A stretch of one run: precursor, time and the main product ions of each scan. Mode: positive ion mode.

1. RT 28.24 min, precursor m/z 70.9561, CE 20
1. 50.380	999
2. 61.979	999

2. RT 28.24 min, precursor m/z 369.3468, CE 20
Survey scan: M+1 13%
1. 45.032	552
2. 49.952	118
3. 61.040	907
4. 92.001	118
5. 110.086	118
6. 121.849	118
7. 146.187	118
8. 149.939	118
9. 158.891	118
10. 162.201	118
11. 183.949	118
12. 185.129	592
13. 227.124	999
14. 228.138	118
15. 249.850	355
16. 286.219	118
17. 292.085	118
18. 314.363	118

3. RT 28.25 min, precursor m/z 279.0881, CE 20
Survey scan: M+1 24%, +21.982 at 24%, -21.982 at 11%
1. 55.935	999
2. 56.942	484
3. 57.070	605
4. 74.952	757
5. 90.004	136
6. 116.947	136
7. 118.941	454
8. 119.944	605
9. 128.942	605
10. 135.946	757
11. 145.099	620
12. 158.970	757
13. 160.962	878
14. 163.973	651
15. 176.982	620
16. 201.047	454
17. 202.859	590
18. 205.014	651

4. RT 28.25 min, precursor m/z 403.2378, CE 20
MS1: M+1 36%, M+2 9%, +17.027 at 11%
1. 43.959	102
2. 55.933	579
3. 113.931	102
4. 161.865	102
5. 188.977	102
6. 243.997	102
7. 265.916	102
8. 283.225	102
9. 295.915	102
10. 347.912	102
11. 379.427	102
12. 383.452	102
13. 395.061	102
14. 403.239	999

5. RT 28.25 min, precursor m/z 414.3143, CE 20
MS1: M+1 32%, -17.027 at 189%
1. 93.020	170
2. 96.113	170
3. 108.106	170
4. 123.953	170
5. 128.075	170
6. 167.956	170
7. 177.111	547
8. 204.984	170
9. 213.021	170
10. 227.130	999
11. 234.886	434
12. 248.208	999
13. 262.808	170
14. 308.218	170
15. 349.233	170
16. 394.287	170

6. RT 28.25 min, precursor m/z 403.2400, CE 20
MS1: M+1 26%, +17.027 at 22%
1. 81.924	999
2. 213.005	999
3. 249.269	999
4. 292.007	999
5. 301.369	999
6. 346.120	999
7. 366.091	999

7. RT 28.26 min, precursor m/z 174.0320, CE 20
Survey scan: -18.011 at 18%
1. 86.353	999
2. 127.634	999
3. 138.540	999
4. 169.706	999

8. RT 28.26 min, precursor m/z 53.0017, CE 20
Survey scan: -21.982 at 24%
1. 49.237	999

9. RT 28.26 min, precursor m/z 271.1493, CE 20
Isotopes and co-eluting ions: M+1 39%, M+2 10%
1. 43.959	132
2. 58.064	705
3. 82.975	132
4. 138.831	132
5. 138.847	132
6. 139.118	132
7. 153.116	132
8. 186.930	426
9. 194.909	720
10. 196.769	132
11. 203.953	999
12. 211.750	132
13. 213.779	132

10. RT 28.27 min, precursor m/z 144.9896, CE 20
1. 41.097	818
2. 75.952	999
3. 87.997	818
4. 99.905	818
5. 101.146	818

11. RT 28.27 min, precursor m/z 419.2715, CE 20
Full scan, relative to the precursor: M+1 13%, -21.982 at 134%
1. 70.052	132
2. 96.926	132
3. 134.825	132
4. 136.048	514
5. 165.856	132
6. 188.200	132
7. 216.145	132
8. 247.842	132
9. 289.274	132
10. 295.002	999
11. 318.276	132
12. 357.291	132
13. 359.246	485
14. 385.986	132
15. 419.266	588

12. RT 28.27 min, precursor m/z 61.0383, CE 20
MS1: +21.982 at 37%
1. 44.012	999

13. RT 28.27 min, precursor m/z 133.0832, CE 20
1. 55.933	999
2. 55.990	346
3. 70.907	346
4. 72.998	346
5. 74.934	577

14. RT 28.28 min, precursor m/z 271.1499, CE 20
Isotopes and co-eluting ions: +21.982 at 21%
1. 58.891	164
2. 91.876	164
3. 118.157	164
4. 123.841	164
5. 136.991	672
6. 149.926	763
7. 178.917	690
8. 197.997	164
9. 210.980	999

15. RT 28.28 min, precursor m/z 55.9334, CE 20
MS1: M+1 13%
1. 46.173	999
2. 50.953	999

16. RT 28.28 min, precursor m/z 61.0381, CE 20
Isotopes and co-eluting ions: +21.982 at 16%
1. 41.193	999
2. 42.201	999
3. 45.784	999
4. 52.681	999
5. 55.570	999

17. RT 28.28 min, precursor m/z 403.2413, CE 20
1. 141.920	132
2. 172.100	132
3. 212.961	426
4. 272.020	132
5. 274.082	132
6. 296.843	529
7. 311.815	132
8. 324.854	132
9. 353.688	132
10. 357.016	999

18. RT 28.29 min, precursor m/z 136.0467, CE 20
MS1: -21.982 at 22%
1. 56.963	899
2. 58.778	899
3. 64.373	899
4. 67.821	899
5. 69.393	899
6. 89.227	999
7. 116.794	899

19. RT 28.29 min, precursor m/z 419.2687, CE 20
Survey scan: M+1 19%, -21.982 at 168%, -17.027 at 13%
1. 165.048	272
2. 224.108	272
3. 226.167	272
4. 258.843	999
5. 312.051	272
6. 320.371	272
7. 320.960	272
8. 362.405	272
9. 366.091	272
10. 400.119	272
11. 414.047	272
12. 414.501	272

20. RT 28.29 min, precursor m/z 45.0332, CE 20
1. 41.147	999

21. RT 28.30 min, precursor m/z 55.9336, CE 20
1. 47.877	91
2. 51.132	91
3. 51.920	91
4. 52.580	101
5. 55.933	999

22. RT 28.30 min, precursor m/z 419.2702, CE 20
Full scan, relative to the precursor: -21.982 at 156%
1. 67.026	164
2. 121.059	164
3. 147.002	654
4. 186.965	164
5. 202.056	164
6. 238.766	164
7. 242.893	454
8. 253.936	854
9. 291.159	164
10. 304.244	345
11. 314.006	164
12. 330.345	164
13. 333.061	164
14. 342.004	164
15. 358.052	164
16. 359.219	999
17. 359.862	690
18. 419.269	799

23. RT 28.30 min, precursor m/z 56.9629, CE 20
1. 46.392	999
2. 48.050	999

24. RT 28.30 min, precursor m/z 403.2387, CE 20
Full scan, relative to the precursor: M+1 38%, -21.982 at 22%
1. 50.045	55
2. 51.939	142
3. 61.038	123
4. 71.889	55
5. 76.916	55
6. 115.058	55
7. 204.135	55
8. 216.756	55
9. 234.795	55
10. 307.335	55
11. 339.364	55
12. 403.238	999

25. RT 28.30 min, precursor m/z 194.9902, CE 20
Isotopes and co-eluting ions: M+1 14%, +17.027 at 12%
1. 41.041	999
2. 45.032	874
3. 46.899	140
4. 138.063	718
5. 149.989	140
6. 156.853	140
7. 166.201	140
8. 177.004	140
9. 192.136	140

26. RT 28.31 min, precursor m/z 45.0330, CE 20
1. 41.453	999

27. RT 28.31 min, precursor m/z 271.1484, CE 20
1. 41.999	152
2. 43.054	576
3. 43.972	152
4. 55.934	593
5. 61.038	626
6. 72.937	694
7. 86.929	152
8. 92.875	152
9. 97.984	152
10. 100.086	152
11. 113.974	728
12. 156.967	152
13. 195.234	152
14. 230.988	999
15. 254.245	762

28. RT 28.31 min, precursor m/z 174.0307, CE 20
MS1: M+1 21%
1. 44.991	783
2. 50.050	176
3. 72.935	685
4. 72.984	999
5. 102.068	176
6. 152.986	176
7. 158.939	176

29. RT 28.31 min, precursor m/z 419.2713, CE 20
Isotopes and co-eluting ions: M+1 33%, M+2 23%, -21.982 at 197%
1. 100.048	66
2. 113.071	66
3. 136.044	470
4. 174.841	66
5. 175.032	301
6. 210.982	66
7. 239.909	66
8. 248.124	66
9. 250.287	66
10. 294.365	66
11. 350.079	66
12. 419.268	999

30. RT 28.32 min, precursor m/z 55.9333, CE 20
1. 44.956	999
2. 46.412	999

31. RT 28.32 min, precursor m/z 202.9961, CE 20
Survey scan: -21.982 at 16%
1. 73.030	321
2. 109.075	321
3. 118.941	999
4. 129.148	321
5. 141.993	321
6. 151.916	321
7. 156.147	321

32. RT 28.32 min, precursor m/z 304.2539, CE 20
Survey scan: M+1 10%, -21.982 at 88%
1. 86.906	143
2. 108.916	682
3. 182.972	539
4. 185.945	999
5. 273.021	143
6. 277.915	143

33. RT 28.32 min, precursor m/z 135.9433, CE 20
1. 46.144	250
2. 53.093	250
3. 59.882	250
4. 62.277	250
5. 63.329	250
6. 64.144	250
7. 72.936	999
8. 77.002	250
9. 88.611	250
10. 102.771	250
11. 103.857	250
12. 108.970	250
13. 112.423	250
14. 117.991	250
15. 119.820	250
16. 126.721	250
17. 127.638	250

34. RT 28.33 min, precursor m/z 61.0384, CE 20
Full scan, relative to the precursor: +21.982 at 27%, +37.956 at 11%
1. 43.983	999
2. 47.530	237
3. 47.784	237
4. 49.352	237

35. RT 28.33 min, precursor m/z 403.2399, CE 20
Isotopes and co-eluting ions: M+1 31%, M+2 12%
1. 84.010	204
2. 93.935	204
3. 128.967	204
4. 132.959	204
5. 137.023	204
6. 168.048	204
7. 185.057	204
8. 196.871	204
9. 199.107	863
10. 231.876	204
11. 234.203	204
12. 249.810	227
13. 267.082	999
14. 273.226	204
15. 351.828	204
16. 395.705	204
17. 403.239	954

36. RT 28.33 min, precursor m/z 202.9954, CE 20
1. 40.969	630
2. 47.958	195
3. 72.937	999
4. 84.994	369
5. 125.090	195
6. 132.162	195
7. 145.062	195
8. 162.910	195
9. 180.201	195
10. 191.057	195

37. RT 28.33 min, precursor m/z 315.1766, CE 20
1. 55.054	999
2. 179.018	111
3. 207.042	111
4. 225.949	542
5. 269.780	173
6. 279.226	210
7. 300.692	111

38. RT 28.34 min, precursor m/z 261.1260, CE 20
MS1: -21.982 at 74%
1. 66.039	85
2. 75.875	85
3. 83.021	85
4. 109.011	85
5. 131.863	85
6. 135.069	85
7. 169.135	85
8. 173.167	85
9. 200.989	226
10. 245.149	368
11. 247.876	85
12. 261.126	999

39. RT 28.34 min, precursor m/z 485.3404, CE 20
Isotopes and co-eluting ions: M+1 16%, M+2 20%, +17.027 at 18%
1. 45.032	999
2. 77.040	77
3. 84.864	77
4. 94.937	77
5. 103.053	370
6. 124.907	77
7. 184.988	77
8. 200.874	77
9. 247.201	319
10. 253.255	77
11. 277.250	77
12. 291.223	362
13. 302.964	77
14. 305.214	344
15. 332.009	77
16. 338.039	77
17. 356.223	77
18. 360.205	276

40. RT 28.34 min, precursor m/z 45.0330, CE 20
1. 44.527	999

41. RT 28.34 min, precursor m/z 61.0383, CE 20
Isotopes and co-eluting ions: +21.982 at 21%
1. 42.038	999
2. 50.815	999
3. 55.915	999
4. 58.376	999

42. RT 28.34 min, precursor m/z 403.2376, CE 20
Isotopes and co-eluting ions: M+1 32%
1. 61.038	999
2. 61.956	264
3. 127.084	264
4. 158.939	264
5. 197.847	264
6. 225.865	264
7. 248.084	264
8. 278.255	264
9. 358.403	264
10. 379.467	294

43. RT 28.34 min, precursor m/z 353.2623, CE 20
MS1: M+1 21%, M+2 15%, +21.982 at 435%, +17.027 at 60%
1. 43.054	999
2. 61.038	556
3. 71.909	93
4. 73.026	515
5. 133.082	628
6. 139.080	391
7. 155.103	319
8. 165.090	433
9. 194.247	93
10. 215.866	433
11. 226.976	93
12. 261.261	93
13. 297.821	93
14. 328.154	93

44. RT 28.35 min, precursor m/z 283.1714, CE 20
1. 41.038	148
2. 43.018	187
3. 43.054	371
4. 45.033	999
5. 46.038	172
6. 46.064	156
7. 63.941	164
8. 85.100	207
9. 100.077	168
10. 176.988	250
11. 247.238	133

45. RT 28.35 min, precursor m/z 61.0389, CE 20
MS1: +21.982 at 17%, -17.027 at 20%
1. 58.194	999

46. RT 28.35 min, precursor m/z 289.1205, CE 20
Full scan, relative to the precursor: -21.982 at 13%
1. 57.934	999
2. 69.087	173
3. 77.879	173
4. 104.872	173
5. 119.044	173
6. 189.929	173
7. 206.080	173
8. 208.923	864
9. 210.070	173
10. 214.922	173
11. 251.769	173
12. 267.785	173
13. 282.065	173

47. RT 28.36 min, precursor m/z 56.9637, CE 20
1. 42.341	204
2. 56.964	999

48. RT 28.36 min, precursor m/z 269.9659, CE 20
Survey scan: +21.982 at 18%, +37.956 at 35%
1. 43.030	150
2. 62.002	150
3. 66.046	150
4. 93.067	999
5. 149.151	150
6. 149.926	500
7. 177.012	599
8. 181.177	150
9. 258.014	583

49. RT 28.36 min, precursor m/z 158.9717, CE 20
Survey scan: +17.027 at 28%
1. 42.204	187
2. 47.521	187
3. 53.093	187
4. 53.708	187
5. 56.943	999
6. 64.444	187
7. 72.483	187
8. 80.792	187
9. 81.606	187
10. 82.857	187
11. 90.910	187
12. 103.742	187
13. 147.430	187

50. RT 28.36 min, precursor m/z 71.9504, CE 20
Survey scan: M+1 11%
1. 41.428	230
2. 51.001	230
3. 52.888	230
4. 55.933	999
5. 59.041	230
6. 64.970	230
7. 68.142	230

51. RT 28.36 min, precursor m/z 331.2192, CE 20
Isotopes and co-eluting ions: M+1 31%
1. 53.893	73
2. 105.067	81
3. 105.845	146
4. 111.104	73
5. 123.139	73
6. 130.978	447
7. 148.988	625
8. 153.863	260
9. 159.033	641
10. 165.897	276
11. 183.909	471
12. 210.072	422
13. 227.946	325
14. 228.977	162
15. 244.973	284
16. 313.272	171
17. 314.079	292
18. 331.221	999

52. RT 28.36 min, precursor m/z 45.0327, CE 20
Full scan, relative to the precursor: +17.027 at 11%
1. 43.892	999
2. 44.360	999

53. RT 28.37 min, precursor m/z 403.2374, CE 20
1. 47.988	136
2. 59.045	136
3. 95.032	136
4. 102.936	136
5. 121.061	999
6. 125.879	136
7. 199.937	136
8. 213.050	757
9. 235.988	636
10. 268.962	469
11. 294.338	136
12. 353.741	136
13. 403.243	515

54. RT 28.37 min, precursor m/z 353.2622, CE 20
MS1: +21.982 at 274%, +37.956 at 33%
1. 53.038	731
2. 57.070	999
3. 65.066	110
4. 75.020	110
5. 124.851	110
6. 132.007	110
7. 132.935	487
8. 153.038	110
9. 158.863	110
10. 207.110	609
11. 246.912	280
12. 330.322	110

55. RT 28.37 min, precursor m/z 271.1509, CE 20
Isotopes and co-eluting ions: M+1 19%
1. 102.946	999
2. 120.950	753
3. 128.862	147
4. 129.001	147
5. 207.821	147
6. 245.078	147
7. 254.242	688

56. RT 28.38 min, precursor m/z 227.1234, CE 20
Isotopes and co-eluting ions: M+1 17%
1. 43.053	999
2. 49.013	152
3. 53.036	931
4. 106.955	152
5. 121.062	356
6. 135.973	152
7. 158.161	152
8. 179.085	152
9. 199.828	152
10. 211.105	152

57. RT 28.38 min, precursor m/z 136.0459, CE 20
1. 40.040	999
2. 53.967	999
3. 66.982	999
4. 78.112	999

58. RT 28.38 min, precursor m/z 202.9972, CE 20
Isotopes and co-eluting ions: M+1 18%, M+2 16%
1. 53.937	158
2. 63.009	158
3. 93.129	158
4. 116.974	999
5. 136.887	158
6. 144.161	158
7. 151.173	158
8. 166.124	158
9. 167.826	158
10. 178.933	158

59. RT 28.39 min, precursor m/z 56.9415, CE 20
1. 44.840	999

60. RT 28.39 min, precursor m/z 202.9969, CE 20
1. 40.970	976
2. 59.048	931
3. 61.992	204
4. 84.958	454
5. 85.049	204
6. 94.885	204
7. 100.072	204
8. 100.942	204
9. 128.075	204
10. 144.975	999
11. 160.185	204
12. 163.103	204
13. 181.855	204

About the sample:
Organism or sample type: Homo sapiens
Acquired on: Bruker TIMS tof MS
Preparation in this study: Urine centrifuged, passed through 10 kDa FASP membrane (filtrate and residue collected) or left untreated, water-diluted; reversed-phase C18 LC, Bruker timsTOF/QTOF, positive mode, auto-MS/MS.
Extract: untreated raw urine
Material: urine
Sample: chromatography: Reversed phase; Bruker Intensity Solo 1.8 C18-2 (2.1 × 100 mm 1.8 μm 90 Å); sample source: Urine
Study: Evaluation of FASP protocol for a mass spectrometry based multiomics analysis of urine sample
